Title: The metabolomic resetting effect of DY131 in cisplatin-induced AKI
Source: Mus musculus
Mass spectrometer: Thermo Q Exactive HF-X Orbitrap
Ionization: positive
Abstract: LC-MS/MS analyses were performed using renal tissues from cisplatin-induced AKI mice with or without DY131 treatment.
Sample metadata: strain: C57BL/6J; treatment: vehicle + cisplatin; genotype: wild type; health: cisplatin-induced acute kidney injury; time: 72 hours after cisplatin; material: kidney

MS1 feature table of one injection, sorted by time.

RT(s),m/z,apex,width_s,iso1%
250,187.1,4.9e4,16,-
250,80.0,3.9e4,13,-
250,314.1,3.7e4,19,-
250,232.1,2.5e4,5,-
251,311.0,4.0e4,6,-
251,309.2,3.5e4,6,-
252,142.1,3.7e5,29,-
252,162.1,2.6e5,5,-
252,174.0,2.3e5,5,-
252,190.0,2.0e5,6,-
252,125.1,1.4e5,43,-
252,207.1,7.4e4,5,-
252,925.5,7.4e4,5,-
252,131.1,6.4e4,7,-
252,927.5,4.1e4,4,-
252,252.2,4.0e4,17,-
252,161.1,4.0e4,9,-
252,536.2,2.4e4,17,-
252,228.2,1.9e4,17,-
253,188.1,1.0e5,6,-
253,233.1,8.8e4,8,-
253,210.1,7.5e4,4,-
253,257.1,7.3e4,4,-
253,273.0,4.3e4,7,-
254,120.1,1.3e5,14,-
254,253.1,1.3e5,9,-
254,105.1,8.6e4,29,-
254,195.0,4.2e4,22,-
254,238.1,2.0e4,10,-
255,280.0,1.9e5,3,-
255,271.1,5.3e4,8,-
255,285.0,4.6e4,6,-
256,316.2,3.2e5,5,23
257,396.2,2.0e5,4,-
257,295.1,6.4e4,15,-
257,337.2,2.1e4,12,-
258,298.1,3.3e5,56,13
258,226.2,1.4e5,10,-
258,157.1,1.3e5,23,-
258,212.1,9.6e4,5,24
